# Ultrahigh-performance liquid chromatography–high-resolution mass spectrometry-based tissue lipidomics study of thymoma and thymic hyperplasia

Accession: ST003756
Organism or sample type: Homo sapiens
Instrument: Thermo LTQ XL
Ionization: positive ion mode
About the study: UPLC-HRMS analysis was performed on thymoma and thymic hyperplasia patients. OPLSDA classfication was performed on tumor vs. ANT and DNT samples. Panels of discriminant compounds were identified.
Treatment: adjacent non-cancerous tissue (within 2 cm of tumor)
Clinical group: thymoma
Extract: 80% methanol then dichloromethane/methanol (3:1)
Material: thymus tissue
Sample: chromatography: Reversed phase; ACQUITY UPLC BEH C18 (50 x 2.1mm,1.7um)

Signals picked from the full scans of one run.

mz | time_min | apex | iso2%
198.275 | 4.89 | 8.4e3 | -
157.134 | 4.95 | 1.4e4 | -
114.091 | 4.96 | 1.3e4 | -
120.044 | 4.96 | 8.0e3 | -
113.107 | 4.98 | 5.2e4 | -
726.530 | 4.98 | 2.7e4 | -
429.396 | 4.98 | 9.1e3 | -
429.423 | 4.98 | 8.8e3 | -
383.399 | 5.00 | 6.0e3 | -
1153.721 | 5.02 | 5.4e4 | 19
698.499 | 5.02 | 3.6e4 | -
900.559 | 5.02 | 7.1e3 | -
1170.750 | 5.02 | 6.0e3 | -
790.559 | 5.03 | 1.3e4 | -
704.522 | 5.05 | 2.0e4 | -
200.143 | 5.05 | 6.0e3 | -
812.521 | 5.05 | 6.0e3 | -
675.676 | 5.07 | 6.0e4 | 9
754.537 | 5.07 | 2.5e4 | -
774.563 | 5.07 | 1.5e4 | -
856.583 | 5.07 | 1.5e4 | -
804.554 | 5.07 | 1.2e4 | -
384.330 | 5.07 | 9.8e3 | -
384.322 | 5.07 | 7.7e3 | -
487.039 | 5.10 | 1.2e4 | -
379.354 | 5.10 | 1.1e4 | -
356.316 | 5.10 | 1.1e4 | -
540.497 | 5.10 | 9.7e3 | -
370.257 | 5.10 | 8.5e3 | -
301.126 | 5.10 | 6.5e3 | -
194.060 | 5.10 | 5.9e3 | -
105.042 | 5.12 | 3.2e4 | -
231.971 | 5.12 | 2.2e4 | -
409.017 | 5.12 | 1.7e4 | -
265.009 | 5.12 | 1.7e4 | -
384.935 | 5.12 | 1.4e4 | -
356.352 | 5.12 | 1.4e4 | -
287.074 | 5.12 | 1.1e4 | -
771.522 | 5.12 | 7.2e3 | -
808.525 | 5.12 | 6.9e3 | -
259.966 | 5.13 | 2.4e4 | -
412.378 | 5.13 | 2.2e4 | -
434.323 | 5.13 | 1.8e4 | -
251.144 | 5.13 | 1.8e4 | -
283.019 | 5.13 | 1.3e4 | -
338.327 | 5.13 | 7.7e3 | -
104.070 | 5.13 | 7.6e3 | -
307.055 | 5.13 | 6.3e3 | -
356.941 | 5.13 | 6.0e3 | -
422.303 | 5.15 | 6.9e4 | -
732.544 | 5.15 | 3.3e4 | -
478.461 | 5.15 | 2.6e4 | -
360.324 | 5.15 | 1.8e4 | -
808.511 | 5.15 | 1.2e4 | -
274.019 | 5.15 | 1.2e4 | -
432.354 | 5.15 | 6.6e3 | -
386.377 | 5.15 | 6.1e3 | -
355.369 | 5.17 | 3.0e4 | -
382.332 | 5.17 | 2.3e4 | -
267.983 | 5.17 | 1.8e4 | -
223.149 | 5.17 | 1.3e4 | -
200.137 | 5.17 | 1.1e4 | -
243.989 | 5.17 | 9.3e3 | -
273.494 | 5.17 | 6.5e3 | -
788.522 | 5.20 | 3.9e4 | 17
431.351 | 5.20 | 2.0e4 | -
384.359 | 5.20 | 1.8e4 | -
198.274 | 5.20 | 1.6e4 | -
727.574 | 5.20 | 1.1e4 | -
806.533 | 5.20 | 1.0e4 | -
116.081 | 5.20 | 9.0e3 | -
428.388 | 5.20 | 8.5e3 | -
265.196 | 5.20 | 6.0e3 | -
336.326 | 5.21 | 1.7e4 | -
792.553 | 5.21 | 1.5e4 | -
429.396 | 5.21 | 1.5e4 | -
433.367 | 5.21 | 8.0e3 | -
406.917 | 5.21 | 7.3e3 | -
385.343 | 5.21 | 7.3e3 | -
385.339 | 5.21 | 6.6e3 | -
800.538 | 5.21 | 6.1e3 | -
677.559 | 5.23 | 3.4e4 | -
384.358 | 5.23 | 2.4e4 | -
330.337 | 5.23 | 1.6e4 | -
806.610 | 5.23 | 1.4e4 | -
224.957 | 5.23 | 9.3e3 | -
756.519 | 5.23 | 8.2e3 | -
384.371 | 5.23 | 7.6e3 | -
286.927 | 5.23 | 6.7e3 | -
806.642 | 5.23 | 6.0e3 | -
198.274 | 5.24 | 1.6e4 | -
834.526 | 5.24 | 9.7e3 | -
584.560 | 5.24 | 8.6e3 | -
366.373 | 5.26 | 6.4e3 | -
678.562 | 5.28 | 1.5e4 | -
385.361 | 5.28 | 6.1e3 | -
384.368 | 5.29 | 8.4e3 | -
721.680 | 5.29 | 6.2e3 | -
738.507 | 5.31 | 1.2e4 | -
746.511 | 5.31 | 9.6e3 | -
689.526 | 5.31 | 6.0e3 | -
339.332 | 5.31 | 5.9e3 | -
806.502 | 5.32 | 7.4e3 | -
756.580 | 5.34 | 1.5e4 | -
689.582 | 5.34 | 1.4e4 | -
429.383 | 5.34 | 7.4e3 | -
195.123 | 5.36 | 8.5e3 | -
692.522 | 5.37 | 1.0e4 | -
384.336 | 5.39 | 1.5e4 | -
721.586 | 5.42 | 5.8e4 | 9
116.143 | 5.42 | 4.6e4 | -
324.217 | 5.44 | 8.3e3 | -
759.562 | 5.45 | 1.5e4 | -
466.534 | 5.47 | 4.0e4 | -
756.527 | 5.47 | 1.2e4 | -
783.618 | 5.47 | 1.1e4 | -
756.594 | 5.47 | 1.0e4 | -
200.135 | 5.47 | 9.6e3 | -
385.340 | 5.47 | 5.9e3 | -
195.645 | 5.49 | 6.5e3 | -
384.368 | 5.49 | 6.3e3 | -
756.618 | 5.49 | 6.3e3 | -
765.560 | 5.50 | 6.2e3 | -
782.622 | 5.52 | 1.1e4 | -
200.137 | 5.52 | 1.1e4 | -
804.551 | 5.52 | 1.0e4 | -
782.600 | 5.53 | 2.6e4 | 20
783.540 | 5.53 | 1.3e4 | -
756.585 | 5.53 | 1.2e4 | -
783.551 | 5.53 | 1.1e4 | -
782.525 | 5.53 | 8.8e3 | -
782.646 | 5.53 | 8.6e3 | -
786.580 | 5.53 | 7.4e3 | -
782.669 | 5.53 | 6.0e3 | -
782.610 | 5.55 | 2.3e4 | 22
273.254 | 5.55 | 1.6e4 | -
100.288 | 5.55 | 1.2e4 | -
116.107 | 5.55 | 1.2e4 | -
429.397 | 5.55 | 1.2e4 | -
485.467 | 5.55 | 7.1e3 | -
410.436 | 5.57 | 3.3e4 | -
715.574 | 5.57 | 2.4e4 | -
769.557 | 5.57 | 1.6e4 | -
718.538 | 5.57 | 1.0e4 | -
443.420 | 5.57 | 6.3e3 | -
198.271 | 5.58 | 1.4e4 | -
184.181 | 5.58 | 6.2e3 | -
928.590 | 5.60 | 7.5e3 | -
458.439 | 5.60 | 7.4e3 | -
111.091 | 5.61 | 5.4e4 | -
115.123 | 5.61 | 3.7e4 | -
652.448 | 5.63 | 6.5e3 | -
457.436 | 5.65 | 2.8e4 | -
139.123 | 5.65 | 1.7e4 | -
810.527 | 5.66 | 4.2e4 | -
768.554 | 5.66 | 3.7e4 | -
738.507 | 5.66 | 3.2e4 | 10
784.511 | 5.66 | 2.5e4 | -
200.139 | 5.66 | 1.0e4 | -
542.541 | 5.66 | 8.1e3 | -
528.461 | 5.66 | 7.3e3 | -
457.399 | 5.66 | 7.1e3 | -
401.373 | 5.66 | 6.6e3 | -
242.176 | 5.66 | 6.1e3 | -
811.530 | 5.73 | 1.6e4 | -
494.492 | 5.73 | 1.5e4 | -
720.573 | 5.75 | 5.6e4 | -
125.986 | 5.75 | 2.8e4 | -
586.438 | 5.75 | 8.8e3 | -
369.352 | 5.76 | 6.6e4 | -
772.527 | 5.76 | 2.1e4 | -
539.161 | 5.76 | 1.3e4 | -
631.496 | 5.76 | 1.3e4 | -
794.569 | 5.76 | 9.6e3 | -
445.367 | 5.78 | 4.3e4 | -
198.269 | 5.78 | 1.2e4 | -
452.384 | 5.78 | 7.3e3 | -
822.600 | 5.81 | 1.3e4 | -
810.591 | 5.83 | 1.3e4 | -
429.422 | 5.83 | 1.1e4 | -
549.411 | 5.83 | 1.1e4 | -
200.138 | 5.83 | 9.3e3 | -
836.542 | 5.83 | 8.8e3 | -
565.386 | 5.83 | 7.9e3 | -
782.538 | 5.83 | 6.1e3 | -
782.614 | 5.83 | 5.9e3 | -
806.525 | 5.84 | 1.8e4 | -
198.272 | 5.84 | 1.3e4 | -
384.324 | 5.84 | 6.0e3 | -
762.519 | 5.86 | 1.7e4 | -
714.506 | 5.88 | 3.1e4 | -
809.603 | 5.88 | 8.3e3 | -
104.070 | 5.88 | 7.3e3 | -
244.191 | 5.88 | 7.2e3 | -
201.645 | 5.89 | 6.9e3 | -
1041.704 | 5.91 | 1.2e4 | -
151.035 | 5.91 | 1.1e4 | -
806.509 | 5.91 | 1.0e4 | -
384.338 | 5.93 | 1.6e4 | -
722.511 | 5.93 | 1.5e4 | -
